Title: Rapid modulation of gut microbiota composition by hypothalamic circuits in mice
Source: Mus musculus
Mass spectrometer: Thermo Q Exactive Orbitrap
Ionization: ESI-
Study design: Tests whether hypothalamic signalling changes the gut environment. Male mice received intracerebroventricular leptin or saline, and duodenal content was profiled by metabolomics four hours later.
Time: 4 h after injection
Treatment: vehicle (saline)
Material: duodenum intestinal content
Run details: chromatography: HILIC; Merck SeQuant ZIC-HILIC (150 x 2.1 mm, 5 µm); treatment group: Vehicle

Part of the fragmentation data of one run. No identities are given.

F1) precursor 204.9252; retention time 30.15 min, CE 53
61.988	100
65.007	8
91.987	10
91.992	18
110.948	9

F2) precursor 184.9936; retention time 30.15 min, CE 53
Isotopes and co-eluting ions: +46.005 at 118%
50.504	16
50.867	17
68.229	19
68.996	100
80.796	26
89.242	25
101.639	25
128.113	22
177.064	22

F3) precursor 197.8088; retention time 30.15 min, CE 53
58.089	44
61.988	100
119.138	61
162.841	88

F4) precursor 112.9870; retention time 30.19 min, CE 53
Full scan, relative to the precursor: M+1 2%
68.996	100
112.987	4

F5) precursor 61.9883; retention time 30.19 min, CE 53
61.988	100

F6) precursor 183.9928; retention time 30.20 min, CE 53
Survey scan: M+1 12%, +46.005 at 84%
58.929	3
68.996	100
69.999	47
82.037	4
112.987	9
113.991	19

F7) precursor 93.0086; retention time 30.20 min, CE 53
53.944	20
65.015	87
65.999	30
93.010	100

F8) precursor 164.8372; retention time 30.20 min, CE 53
59.333	38
59.526	39
61.988	89
63.572	37
67.561	39
81.559	45
82.414	45
91.992	97
164.838	100

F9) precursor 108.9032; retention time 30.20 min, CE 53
56.932	63
63.462	68
65.025	77
77.631	73
89.479	79
91.993	100

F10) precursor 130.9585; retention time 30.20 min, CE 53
86.941	68
87.045	40
91.989	84
91.994	100
92.002	45

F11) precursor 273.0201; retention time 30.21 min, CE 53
50.966	38
68.996	100
71.094	59
79.003	48
91.989	86
137.070	62

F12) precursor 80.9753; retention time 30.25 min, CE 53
51.499	91
55.625	76
57.508	89
58.983	97
65.495	80
70.813	89
77.495	88
77.707	100

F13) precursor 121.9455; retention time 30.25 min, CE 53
50.450	3
59.585	2
61.988	100
80.753	3
91.992	5

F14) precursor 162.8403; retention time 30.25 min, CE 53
57.956	3
61.988	100
149.918	4
162.841	14

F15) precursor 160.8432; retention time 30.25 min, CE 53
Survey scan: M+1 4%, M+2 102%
53.151	15
61.184	14
96.136	18
101.437	18
112.427	18
141.252	18
160.843	100

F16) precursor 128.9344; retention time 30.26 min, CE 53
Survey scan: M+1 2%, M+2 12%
75.694	14
80.752	12
84.944	100
91.991	25
98.830	15

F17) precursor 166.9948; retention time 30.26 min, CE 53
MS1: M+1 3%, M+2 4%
68.996	100
88.930	15
90.942	14
102.930	15
115.080	16

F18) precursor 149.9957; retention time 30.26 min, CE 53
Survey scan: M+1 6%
60.028	46
91.989	100
108.022	70
121.915	59

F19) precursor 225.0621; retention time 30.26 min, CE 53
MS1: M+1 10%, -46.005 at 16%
53.186	48
62.111	54
63.861	46
67.238	51
68.445	53
72.808	54
91.993	100
141.525	55
188.179	58
190.491	52
198.001	54
205.728	56

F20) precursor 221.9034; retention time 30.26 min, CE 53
52.277	38
53.138	40
58.094	43
70.786	43
86.029	47
91.992	100
98.337	51
199.604	52

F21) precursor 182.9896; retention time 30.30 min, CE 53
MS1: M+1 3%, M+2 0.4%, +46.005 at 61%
68.996	100
112.987	27

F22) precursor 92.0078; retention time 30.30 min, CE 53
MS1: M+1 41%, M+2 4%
52.248	72
53.391	78
68.559	76
74.717	100
80.056	88

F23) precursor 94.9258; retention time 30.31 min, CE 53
72.591	48
80.117	48
90.447	58
91.877	48
93.305	47
94.926	100

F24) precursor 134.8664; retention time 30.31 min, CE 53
65.015	18
66.010	17
70.049	10
91.992	14
92.026	54
99.927	14
134.867	100

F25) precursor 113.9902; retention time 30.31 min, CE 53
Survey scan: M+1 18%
68.996	45
69.999	100
91.989	53
91.994	59
105.031	54

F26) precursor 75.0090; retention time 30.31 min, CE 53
51.004	26
52.439	29
56.877	28
64.501	28
70.098	36
75.009	100

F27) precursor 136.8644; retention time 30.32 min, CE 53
60.991	45
65.998	52
79.958	50
87.006	52
91.991	57
136.864	100

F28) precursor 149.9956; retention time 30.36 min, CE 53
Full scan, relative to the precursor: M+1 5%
51.044	24
60.854	23
66.857	21
106.006	53
149.996	100

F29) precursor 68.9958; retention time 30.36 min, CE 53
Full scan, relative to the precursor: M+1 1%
50.772	82
53.269	83
58.370	100
60.975	92

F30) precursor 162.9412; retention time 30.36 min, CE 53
61.988	100
68.700	3
83.448	4

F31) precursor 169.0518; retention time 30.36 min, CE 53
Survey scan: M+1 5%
69.016	46
83.014	91
85.030	100
91.989	63
99.028	50
169.052	64

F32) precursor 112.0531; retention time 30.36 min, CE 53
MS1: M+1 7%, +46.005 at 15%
91.992	39
95.411	26
110.494	22
112.053	100

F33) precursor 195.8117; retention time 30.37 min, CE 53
55.973	36
62.948	38
81.000	44
91.989	91
91.994	74
135.084	48
160.843	100

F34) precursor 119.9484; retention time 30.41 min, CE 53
61.988	100
119.949	2

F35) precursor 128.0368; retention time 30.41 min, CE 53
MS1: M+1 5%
50.577	8
66.235	9
73.788	9
106.078	9
114.570	11
128.037	100

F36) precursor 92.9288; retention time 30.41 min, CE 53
64.007	42
65.015	86
65.999	32
75.905	24
92.929	100

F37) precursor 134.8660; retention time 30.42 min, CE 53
56.001	10
65.015	34
74.957	11
91.990	17
92.026	70
99.927	16
134.867	100

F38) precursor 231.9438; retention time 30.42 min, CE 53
61.988	100
77.988	9
91.993	11
99.927	18
148.929	9
164.163	10
170.070	9
210.897	9

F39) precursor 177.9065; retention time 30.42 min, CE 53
61.988	100
73.967	20
87.926	20
91.992	36
131.916	19

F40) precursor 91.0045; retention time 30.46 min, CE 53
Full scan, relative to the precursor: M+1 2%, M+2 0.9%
67.026	100

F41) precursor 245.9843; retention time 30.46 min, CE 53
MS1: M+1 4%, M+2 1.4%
61.988	100
68.996	2
125.102	2

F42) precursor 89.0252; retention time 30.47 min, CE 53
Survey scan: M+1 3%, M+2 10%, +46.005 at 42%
64.263	6
71.014	7
72.957	6
89.025	100

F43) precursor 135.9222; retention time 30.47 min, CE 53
52.367	5
61.988	100
71.544	5
100.212	5
104.738	6
108.022	5
126.353	6

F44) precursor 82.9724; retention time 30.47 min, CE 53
54.663	85
59.561	85
62.708	98
70.115	100
72.895	84

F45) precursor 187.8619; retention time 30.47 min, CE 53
53.170	15
60.504	15
61.988	100
62.442	16
100.629	19
141.870	57
159.881	22

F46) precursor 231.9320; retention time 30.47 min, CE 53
55.892	8
61.988	100
84.070	9
92.868	11
99.927	17
185.929	13
193.781	13

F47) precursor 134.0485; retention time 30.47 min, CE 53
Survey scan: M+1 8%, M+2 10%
52.930	27
91.991	74
107.038	45
134.049	100

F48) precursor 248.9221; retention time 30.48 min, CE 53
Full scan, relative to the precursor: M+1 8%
54.000	28
61.989	53
91.990	75
99.927	100
183.019	45
237.841	43

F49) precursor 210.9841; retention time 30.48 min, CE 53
50.430	65
51.734	65
53.309	66
59.784	70
68.996	72
79.168	73
86.672	85
91.989	100
91.994	96
94.523	93
116.503	79

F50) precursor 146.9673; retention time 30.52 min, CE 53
61.988	100

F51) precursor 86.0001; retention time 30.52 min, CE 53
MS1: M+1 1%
86.000	100

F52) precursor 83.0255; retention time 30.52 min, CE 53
60.026	10
63.695	11
80.046	12
83.026	100

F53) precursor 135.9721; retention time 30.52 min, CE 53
55.039	5
61.988	100
73.926	6
135.973	14

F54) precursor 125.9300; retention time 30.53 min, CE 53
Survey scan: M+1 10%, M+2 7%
84.120	55
95.884	48
111.042	56
125.931	100

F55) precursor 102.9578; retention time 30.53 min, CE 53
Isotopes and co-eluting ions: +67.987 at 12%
61.377	40
61.989	100
72.389	46
82.964	45
83.350	40
90.347	41
94.504	47

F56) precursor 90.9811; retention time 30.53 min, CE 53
69.773	100

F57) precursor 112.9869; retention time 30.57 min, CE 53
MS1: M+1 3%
68.996	100
112.987	4

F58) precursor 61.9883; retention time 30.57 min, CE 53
61.988	100

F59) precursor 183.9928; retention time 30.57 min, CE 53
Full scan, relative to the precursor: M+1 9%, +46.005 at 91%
61.989	3
66.897	3
68.996	100
69.999	49
91.993	3
96.029	3
112.987	8
113.990	21

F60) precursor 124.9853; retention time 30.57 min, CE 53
61.988	100
75.311	5
96.961	12
102.697	5
